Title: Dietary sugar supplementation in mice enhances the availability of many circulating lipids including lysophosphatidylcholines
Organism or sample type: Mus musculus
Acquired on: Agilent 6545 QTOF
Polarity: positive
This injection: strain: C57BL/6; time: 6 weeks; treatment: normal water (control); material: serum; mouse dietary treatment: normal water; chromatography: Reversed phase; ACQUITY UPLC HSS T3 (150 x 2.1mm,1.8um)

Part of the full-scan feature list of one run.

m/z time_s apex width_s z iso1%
483.4 124 4.2e2 4 - -
412.9 124 3.4e2 5 - -
513.8 124 3.3e2 5 - -
535.3 125 4.8e2 11 - -
300.2 125 3.2e2 4 - -
572.4 125 5.6e2 9 - -
303.2 125 3.4e2 4 - -
877.5 125 3.0e2 8 - -
254.2 126 6.7e2 6 - -
386.3 126 3.7e2 4 - -
242.9 126 3.7e2 11 - -
253.2 126 6.2e2 8 - -
902.8 127 6.3e2 112 - -
588.8 127 4.2e2 7 - -
447.3 127 4.1e2 8 - -
833.5 127 3.7e2 8 - -
292.2 127 3.6e2 3 - -
247.2 127 1.1e3 5 - -
357.2 127 5.9e2 7 - -
444.3 127 4.2e2 5 - -
157.1 128 4.7e2 7 - -
258.2 129 5.2e2 5 - -
832.5 129 6.9e2 10 - -
390.9 130 2.8e2 3 - -
788.5 130 7.8e2 10 1 57
263.1 130 6.1e2 4 - -
230.2 130 3.9e2 6 - -
744.5 131 9.0e2 10 1 47
700.4 131 7.2e2 10 - -
368.3 131 4.9e2 7 - -
225.1 131 4.0e2 3 - -
716.4 131 2.9e2 8 - -
514.4 131 8.4e2 7 - -
237.2 131 4.4e2 8 - -
412.9 131 3.3e2 5 - -
1254.7 132 3.4e2 10 - -
385.2 132 3.3e2 5 - -
946.8 132 8.7e2 350 - -
656.4 133 6.1e2 10 - -
255.2 133 3.8e2 6 - -
440.3 133 3.3e2 5 - -
172.2 133 1.6e3 5 - -
317.2 133 4.6e2 6 - -
630.4 134 4.9e2 15 - -
484.3 134 1.7e3 6 1 42
244.3 134 1.5e3 6 1 22
249.2 134 3.0e2 3 - -
502.3 135 8.5e2 7 - -
269.2 135 7.4e2 8 - -
568.3 135 3.6e2 10 - -
701.4 135 3.5e2 7 - -
415.2 136 7.9e2 8 - -
246.2 136 4.0e2 5 - -
432.2 136 2.7e2 2 - -
559.4 136 7.9e2 8 - -
612.4 136 4.8e2 11 - -
389.3 137 6.3e2 10 - -
484.3 139 8.5e2 2 - -
483.6 139 7.0e2 19 - -
725.5 139 5.7e2 24 - -
498.8 139 1.4e3 6 1 26
725.0 139 6.0e2 25 1 68
668.5 139 3.8e2 10 - -
499.3 140 8.5e2 6 - -
446.0 140 4.8e2 11 - -
390.9 140 3.3e2 4 - -
484.0 140 6.9e2 9 - -
996.6 140 4.7e2 7 1 63
267.2 141 7.2e2 8 - -
254.3 141 5.9e2 7 - -
290.3 141 3.4e2 4 - -
272.3 141 1.4e3 4 - -
726.8 141 1.2e3 120 - -
1254.7 141 3.0e2 5 - -
302.2 142 4.8e2 6 - -
515.4 142 2.9e2 13 - -
660.5 143 3.0e2 6 - -
256.3 143 4.6e2 4 - -
272.3 144 1.1e3 3 1 31
748.8 144 1.2e3 18 - -
572.4 145 5.0e2 11 - -
726.0 145 3.0e2 2 - -
542.4 145 1.1e3 8 - -
1650.6 145 3.4e2 4 - -
760.5 145 3.0e2 7 - -
313.2 146 1.4e3 8 - -
256.3 146 3.9e2 16 - -
320.3 146 1.6e3 9 1 34
331.1 146 7.6e2 8 - -
431.2 147 8.3e2 8 - -
616.5 147 1.6e3 10 1 39
543.4 147 3.6e2 5 - -
475.3 148 1.3e3 8 1 25
395.1 148 4.1e2 5 - -
357.2 148 3.1e2 4 - -
444.3 149 3.7e2 7 - -
456.3 149 1.5e3 7 1 27
238.1 149 9.3e2 6 - -
394.3 149 4.5e2 5 - -
470.3 149 3.7e2 6 - -
291.2 149 2.9e2 4 - -
357.3 150 6.0e2 8 - -
455.4 150 4.7e2 7 - -
279.2 150 4.5e2 16 - -
441.4 150 3.0e2 5 - -
1254.7 150 2.8e2 8 - -
369.2 151 1.1e3 9 1 30
786.5 151 5.1e2 5 - -
269.2 151 4.6e2 7 - -
716.4 151 4.2e2 7 - -
788.5 151 4.2e2 3 - -
297.2 151 7.9e2 15 - -
394.8 151 5.4e2 6 - -
393.8 152 1.0e3 9 - -
386.2 152 4.6e2 8 - -
405.1 152 3.2e2 5 - -
804.5 153 3.8e2 29 - -
251.1 153 6.1e2 6 - -
1452.7 153 3.2e2 37 - -
304.3 154 1.4e3 4 - -
370.3 154 6.9e2 10 - -
487.4 154 7.6e2 9 - -
760.5 154 3.3e2 14 - -
251.2 155 9.6e2 7 - -
323.1 155 6.6e2 6 - -
221.1 155 4.8e2 5 - -
335.2 155 4.0e2 12 - -
566.8 155 3.5e2 11 - -
186.2 155 4.1e2 4 - -
488.4 156 3.2e2 5 - -
295.2 157 6.5e2 13 - -
473.4 157 5.0e2 7 - -
304.3 158 1.8e3 6 1 29
412.9 158 3.9e2 8 - -
748.8 158 1.4e3 37 - -
231.2 158 1.3e3 5 - -
1496.6 160 3.9e2 109 - -
1078.8 161 5.9e2 115 - -
382.3 161 4.0e2 9 - -
447.2 162 3.3e2 4 - -
1122.7 162 7.6e2 125 - -
848.5 162 3.6e2 18 - -
674.5 163 1.1e3 9 - -
601.4 163 2.7e2 5 - -
231.3 163 5.0e2 8 - -
630.4 163 3.7e2 8 - -
219.1 164 8.6e2 11 - -
249.1 164 4.2e2 10 - -
1452.7 164 3.2e2 3 - -
390.9 164 3.1e2 6 - -
675.5 164 4.5e2 7 - -
534.3 164 3.8e2 6 - -
600.4 165 7.5e2 10 - -
471.3 165 6.4e2 7 - -
704.9 165 5.4e2 72 - -
764.8 165 3.1e2 6 - -
578.5 166 4.0e2 15 - -
214.9 166 3.4e2 18 - -
1342.7 166 2.9e2 9 - -
309.3 166 2.7e2 3 - -
313.1 167 9.0e2 7 - -
386.2 167 8.0e2 7 - -
457.3 167 7.2e2 7 - -
242.9 167 4.0e2 9 - -
588.8 167 3.2e2 10 - -
282.3 167 6.3e2 35 - -
299.2 167 4.6e2 6 - -
256.3 167 3.8e2 2 - -
396.9 168 1.6e3 111 - -
323.1 168 9.1e2 7 - -
396.3 168 4.5e2 5 - -
968.7 169 5.2e2 104 - -
413.2 169 3.8e2 5 - -
251.1 169 7.7e2 7 - -
410.2 169 5.0e2 6 - -
760.5 170 3.6e2 9 - -
319.2 171 4.2e2 3 - -
286.3 172 3.9e2 6 - -
323.3 173 3.6e2 5 - -
675.4 173 3.0e2 5 - -
492.3 173 3.5e2 5 - -
283.2 174 3.5e2 7 - -
184.1 174 3.5e2 6 - -
880.8 174 2.9e2 6 - -
302.3 175 9.2e2 8 - -
691.5 175 3.3e2 3 - -
653.9 175 3.5e2 7 - -
278.2 176 7.5e2 6 - -
449.2 177 8.3e2 8 - -
592.3 177 5.7e2 8 - -
277.2 177 5.6e2 6 - -
647.9 177 4.2e2 8 - -
669.5 178 5.4e2 8 - -
522.2 178 4.4e2 8 - -
670.0 178 4.2e2 4 - -
653.4 178 4.0e2 8 - -
631.4 178 5.0e2 13 - -
631.9 179 3.4e2 5 - -
647.4 180 5.8e2 9 - -
609.4 180 6.9e2 12 - -
609.9 180 4.4e2 11 - -
625.9 181 6.5e2 8 - -
733.5 181 4.3e2 5 - -
285.2 181 3.0e2 6 - -
603.4 182 9.7e2 9 1 36
487.4 182 1.2e3 7 1 36
587.4 182 9.3e2 10 - -
587.9 182 5.1e2 14 - -
468.3 182 4.2e2 5 - -
566.3 182 4.2e2 7 - -
501.4 183 1.8e3 8 1 36
625.4 183 9.9e2 5 - -
1298.7 183 6.3e2 126 - -
603.9 183 7.2e2 7 - -
390.9 183 4.3e2 41 - -
387.2 183 3.2e2 4 - -
581.4 184 1.2e3 9 - -
658.5 184 5.8e2 9 - -
258.3 184 3.7e2 6 - -
516.4 184 3.5e2 9 - -
277.2 184 4.5e2 4 - -
565.4 185 9.4e2 12 - -
581.9 185 8.7e2 11 - -
565.9 185 6.8e2 7 - -
286.3 185 3.4e2 9 - -
501.4 185 1.5e3 5 1 39
219.2 185 6.3e2 5 - -
582.4 185 3.2e2 4 - -
528.9 186 9.1e2 87 - -
264.2 186 1.4e3 5 1 23
399.2 186 9.1e2 7 - -
500.3 186 7.6e2 8 - -
1276.7 186 6.4e2 116 - -
543.8 186 6.0e2 13 - -
732.5 186 5.4e2 12 - -
336.2 186 3.7e2 5 - -
1068.6 186 3.6e2 6 - -
572.9 187 1.8e3 135 - -
334.2 187 1.4e3 6 - -
643.6 187 1.3e3 7 1 52
245.2 187 8.9e2 6 - -
486.3 187 7.7e2 8 - -
716.4 187 3.4e2 6 - -
559.4 187 1.3e3 9 1 31
559.9 187 8.5e2 9 - -
521.8 187 4.9e2 12 - -
760.5 187 3.7e2 15 - -
1024.6 188 5.4e2 13 1 70
641.4 188 3.4e2 4 - -
521.3 189 8.7e2 12 1 46
1320.7 189 5.6e2 90 - -
537.4 189 1.5e3 10 1 24
924.8 189 1.1e3 83 - -
980.6 189 6.0e2 13 - -
1452.7 189 2.7e2 4 - -
371.3 190 1.5e3 6 1 24
640.4 190 6.8e2 9 - -
566.8 190 3.6e2 14 - -
537.9 190 1.0e3 6 - -
1100.8 190 8.7e2 113 - -
268.3 190 5.8e2 8 - -
640.9 190 5.4e2 8 - -
477.3 190 5.0e2 12 - -
1012.7 190 4.2e2 10 - -
438.4 190 3.7e2 9 - -
515.9 191 8.4e2 8 - -
499.8 191 5.5e2 11 - -
412.9 191 3.6e2 56 - -
937.6 192 5.8e2 13 - -
981.6 192 4.4e2 11 - -
515.4 192 1.3e3 10 1 30
331.2 192 4.5e2 5 - -
440.9 192 4.0e2 21 - -
567.4 193 6.8e2 6 - -
524.5 193 6.6e2 8 - -
242.9 193 4.3e2 26 - -
538.5 193 4.4e2 7 - -
437.4 194 1.2e3 10 - -
499.3 194 7.6e2 15 - -
493.4 194 1.3e3 10 - -
528.9 194 7.7e2 84 - -
471.3 195 1.1e3 10 - -
493.9 195 1.0e3 9 - -
568.4 195 3.8e2 3 - -
892.5 195 9.5e2 13 1 64
936.6 195 8.7e2 12 - -
748.8 197 9.9e2 2 - -
449.3 197 8.7e2 10 - -
535.3 199 5.8e2 5 - -
494.3 199 1.6e3 9 1 29
471.8 199 6.6e2 10 - -
748.8 200 1.2e3 59 - -
880.6 200 8.2e2 10 1 50
849.5 200 6.3e2 12 - -
449.8 200 5.0e2 10 - -
924.8 201 8.8e2 156 - -
836.6 201 1.0e3 9 1 46
258.3 201 3.6e2 4 - -
440.9 202 3.7e2 2 - -
286.3 202 1.6e3 9 - -
805.5 202 6.2e2 12 - -
848.5 203 1.0e3 12 - -
427.3 203 7.0e2 10 - -
1474.7 203 4.9e2 110 - -
660.5 203 3.2e2 3 - -
792.8 204 4.7e2 32 - -
804.5 204 1.2e3 11 - -
1452.7 204 3.7e2 4 - -
792.6 205 1.3e3 10 1 44
570.3 205 1.4e3 7 - -
284.3 205 6.6e2 10 - -
760.5 206 9.4e2 13 1 57
535.3 207 5.8e2 7 - -
456.3 207 4.9e2 7 - -
398.3 208 5.4e2 12 - -
535.8 208 4.4e2 4 - -
440.9 209 4.1e2 23 - -
748.5 209 1.7e3 10 1 45
300.3 209 3.9e2 5 - -
716.4 210 8.3e2 13 1 60
470.3 210 4.0e2 4 - -
386.2 210 3.8e2 5 - -
214.9 210 3.6e2 4 - -
469.4 211 3.1e2 5 - -
483.4 211 5.4e2 7 - -
588.8 211 2.8e2 3 - -
661.5 213 8.4e2 11 - -
283.2 213 3.8e2 2 - -
390.9 214 3.2e2 16 - -
672.4 215 6.4e2 15 1 48
242.9 215 3.7e2 12 - -
512.3 216 4.3e2 5 - -
301.2 216 3.6e2 4 - -
1254.7 216 2.9e2 5 - -
296.3 217 8.6e2 10 - -
628.4 217 4.1e2 15 - -
515.4 217 1.7e3 16 - -
253.2 217 7.2e2 10 - -
1452.7 217 2.7e2 4 - -
526.3 218 5.5e2 8 - -
502.4 218 4.4e2 20 - -
265.3 218 3.1e2 2 - -
269.3 219 3.1e2 3 - -
578.4 219 2.9e2 10 - -
501.4 219 1.3e3 18 - -
590.3 219 5.8e2 7 - -
530.4 220 2.8e2 4 - -
268.3 220 1.5e3 10 - -
286.3 220 9.5e2 11 - -
516.4 220 7.0e2 14 - -
766.3 220 3.3e2 5 - -
620.4 221 4.0e2 6 - -
406.3 223 3.5e2 7 - -
573.4 223 1.0e3 8 - -
284.3 223 4.1e2 6 - -
542.3 223 3.3e2 6 - -
523.3 224 3.7e2 5 - -
574.4 225 3.7e2 3 - -
332.3 226 1.0e3 10 - -
763.3 227 1.3e3 12 - -
777.3 227 6.3e2 12 - -
793.1 227 4.4e2 8 - -
362.3 228 5.9e2 13 - -
576.4 228 4.9e2 10 - -
333.3 228 4.1e2 7 - -
448.3 228 4.0e2 6 - -
511.4 228 3.5e2 4 - -
814.1 229 1.1e3 10 1 50
792.1 230 1.0e3 10 - -
614.2 230 1.6e3 12 1 38
749.3 231 1.6e3 11 1 49
532.4 231 4.4e2 6 - -
764.3 231 6.8e2 10 - -
175.1 231 5.4e2 9 - -
656.3 231 3.9e2 9 - -
265.3 232 6.7e2 9 - -
619.3 232 3.8e2 3 - -
742.4 233 4.2e2 8 - -
1320.7 233 3.6e2 6 - -
704.9 233 3.6e2 5 - -
566.3 234 1.1e3 6 1 32
617.4 234 8.1e2 7 1 48
562.4 234 6.8e2 17 - -
742.3 234 5.3e2 9 - -
804.5 234 3.3e2 3 - -
424.3 235 9.2e2 11 - -
467.4 235 6.6e2 9 - -
590.9 235 3.8e2 6 - -
756.4 235 2.7e2 4 - -
300.3 235 3.7e2 7 - -
655.3 236 9.1e2 11 - -
488.4 236 4.6e2 6 - -
423.3 238 1.3e3 7 - -
568.4 238 4.9e2 13 - -
546.9 239 3.3e2 6 - -
258.3 239 4.8e2 13 - -
848.5 239 2.8e2 5 - -
483.3 240 3.8e2 5 - -
704.9 240 3.5e2 4 - -
716.4 240 3.3e2 4 - -
